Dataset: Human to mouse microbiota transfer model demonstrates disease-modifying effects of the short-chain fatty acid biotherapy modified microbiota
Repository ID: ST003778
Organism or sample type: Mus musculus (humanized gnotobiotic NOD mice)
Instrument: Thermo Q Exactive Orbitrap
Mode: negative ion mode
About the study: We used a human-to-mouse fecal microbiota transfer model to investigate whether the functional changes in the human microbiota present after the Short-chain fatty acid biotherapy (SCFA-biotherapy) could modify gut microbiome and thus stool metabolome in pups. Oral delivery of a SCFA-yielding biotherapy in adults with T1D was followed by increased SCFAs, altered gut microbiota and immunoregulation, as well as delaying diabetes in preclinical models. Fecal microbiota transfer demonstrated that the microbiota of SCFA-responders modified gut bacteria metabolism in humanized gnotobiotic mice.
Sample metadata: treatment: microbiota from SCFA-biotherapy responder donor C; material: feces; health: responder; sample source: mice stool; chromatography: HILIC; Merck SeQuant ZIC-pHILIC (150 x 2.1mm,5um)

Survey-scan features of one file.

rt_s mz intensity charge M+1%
1633 91.0299 2.8e5 - -
1633 111.0561 2.5e5 - -
1634 115.0762 2.8e5 - -
1634 172.9697 2.4e5 - -
1636 94.9925 3.6e5 - -
1637 132.0564 3.2e5 - -
1637 145.0515 2.9e5 - -
1637 150.0670 2.9e5 - -
1638 199.1699 1.7e6 1 14
1639 204.6675 2.8e5 - -
1640 531.2538 5.5e5 1 29
1640 163.0621 3.2e5 - -
1640 124.0514 3.1e5 - -
1640 110.0357 2.9e5 - -
1640 131.0356 2.7e5 - -
1641 106.0408 2.4e6 - -
1641 107.0360 3.1e5 - -
1641 92.0252 3.0e5 - -
1641 120.0565 2.6e5 - -
1643 533.2518 4.5e5 - -
1643 307.0037 3.9e5 - -
1644 204.3331 1.3e6 - -
1644 94.9926 4.2e5 - -
1644 126.9047 2.5e5 - -
1644 138.0194 3.0e5 - -
1645 495.3221 4.6e5 - -
1645 206.0463 2.9e5 - -
1646 292.1913 1.1e6 - -
1646 235.1698 9.1e5 1 14
1646 237.1238 7.5e5 - -
1646 157.1230 3.7e5 - -
1646 168.0498 3.3e5 - -
1646 253.0096 3.3e5 - -
1646 246.1494 3.0e5 - -
1646 116.9283 2.8e5 - -
1647 713.4721 4.0e5 - -
1647 276.1964 4.0e5 - -
1647 96.9598 3.1e5 - -
1647 285.2701 2.9e5 - -
1648 221.1543 2.2e6 1 16
1648 235.1209 2.0e6 1 17
1648 226.1640 1.3e6 1 11
1648 220.1464 6.3e5 - -
1648 381.2023 5.3e5 1 32
1648 261.1369 4.2e5 - -
1648 224.3402 2.9e5 - -
1648 490.3051 2.9e5 - -
1649 288.1560 5.2e5 1 18
1652 205.1593 1.1e6 1 18
1652 213.9755 7.3e5 - -
1652 233.1542 5.1e5 - -
1652 159.0843 2.9e5 - -
1652 91.0218 2.9e5 - -
1653 114.9360 6.7e5 - -
1653 699.4758 3.3e5 1 44
1654 265.1473 6.4e5 1 22
1654 473.3099 6.0e5 1 38
1655 309.1732 2.5e5 - -
1656 103.0398 3.3e5 - -
1656 269.2482 2.6e5 - -
1656 106.0408 1.6e6 - -
1657 250.1444 5.1e5 - -
1663 94.9927 2.5e5 - -
1693 536.2910 4.8e5 - -
1696 106.0408 6.6e5 - -
1700 535.2877 1.5e6 - -
1700 537.2865 5.1e5 1 33
1703 106.0408 1.2e6 - -
1706 761.4763 4.3e5 1 51
1716 150.0016 1.1e6 - -
1717 204.3331 7.2e5 3 21
1719 307.0036 2.7e5 2 32
1720 176.9859 2.7e5 2 18
1743 167.9314 3.0e5 - -
1749 106.0408 1.4e6 1 6
1754 146.9657 1.6e6 - -
1780 106.0408 9.2e5 - -
1806 106.0408 1.1e6 1 6
1856 106.0408 1.0e6 1 6
1910 106.0408 1.3e6 1 5
1910 107.0360 2.7e5 - -
